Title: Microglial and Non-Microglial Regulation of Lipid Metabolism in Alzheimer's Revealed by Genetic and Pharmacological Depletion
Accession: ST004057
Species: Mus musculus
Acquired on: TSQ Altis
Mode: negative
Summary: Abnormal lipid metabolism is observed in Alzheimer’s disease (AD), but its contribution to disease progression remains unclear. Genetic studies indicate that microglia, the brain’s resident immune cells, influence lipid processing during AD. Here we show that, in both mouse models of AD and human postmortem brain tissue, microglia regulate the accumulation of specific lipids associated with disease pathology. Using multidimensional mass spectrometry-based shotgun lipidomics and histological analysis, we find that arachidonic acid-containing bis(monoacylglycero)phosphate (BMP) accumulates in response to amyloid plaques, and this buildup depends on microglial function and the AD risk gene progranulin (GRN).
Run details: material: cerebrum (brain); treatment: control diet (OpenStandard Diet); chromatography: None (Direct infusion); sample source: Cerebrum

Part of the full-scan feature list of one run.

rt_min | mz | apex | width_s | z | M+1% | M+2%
0.51 | 776.7 | 9.9e4 | 18 | - | - | -
0.51 | 749.4 | 9.6e4 | 34 | - | - | -
0.51 | 862.6 | 9.1e4 | 6 | - | - | -
0.51 | 694.0 | 7.4e4 | 6 | - | - | -
0.51 | 642.8 | 7.3e4 | 11 | - | - | -
0.51 | 742.3 | 7.3e4 | 14 | - | - | -
0.51 | 782.0 | 6.8e4 | 12 | - | - | -
0.51 | 885.0 | 6.5e4 | 5 | - | - | -
0.51 | 929.2 | 5.8e4 | 15 | - | - | -
0.51 | 698.3 | 5.6e4 | 6 | - | - | -
0.51 | 880.3 | 5.5e4 | 11 | - | - | -
0.51 | 677.5 | 5.5e4 | 9 | - | - | -
0.51 | 962.9 | 5.5e4 | 31 | - | - | -
0.51 | 865.7 | 4.9e4 | 17 | - | - | -
0.51 | 991.2 | 4.7e4 | 14 | - | - | -
0.51 | 933.9 | 4.7e4 | 18 | - | - | -
0.51 | 921.8 | 4.3e4 | 13 | - | - | -
0.51 | 811.8 | 3.8e4 | 5 | - | - | -
0.52 | 614.7 | 1.0e5 | 10 | - | - | -
0.52 | 890.1 | 8.7e4 | 7 | - | - | -
0.52 | 738.8 | 8.4e4 | 13 | - | - | -
0.52 | 704.5 | 6.4e4 | 18 | - | - | -
0.52 | 699.7 | 6.4e4 | 10 | - | - | -
0.52 | 689.2 | 5.7e4 | 6 | - | - | -
0.52 | 851.1 | 5.4e4 | 10 | - | - | -
0.52 | 685.6 | 5.0e4 | 8 | - | - | -
0.52 | 922.8 | 4.2e4 | 18 | 1 | 74 | -
0.52 | 938.8 | 3.9e4 | 4 | - | - | -
0.52 | 938.0 | 3.5e4 | 13 | - | - | -
0.53 | 818.0 | 8.1e4 | 14 | - | - | -
0.53 | 607.5 | 7.0e4 | 10 | - | - | -
0.53 | 643.5 | 6.3e4 | 6 | - | - | -
0.53 | 769.3 | 5.9e4 | 6 | - | - | -
0.53 | 912.9 | 5.8e4 | 12 | - | - | -
0.53 | 902.5 | 5.6e4 | 8 | - | - | -
0.53 | 820.1 | 5.6e4 | 11 | - | - | -
0.53 | 814.6 | 5.5e4 | 8 | - | - | -
0.53 | 709.6 | 5.1e4 | 7 | - | - | -
0.53 | 954.9 | 4.3e4 | 7 | - | - | -
0.53 | 831.6 | 4.3e4 | 18 | - | - | -
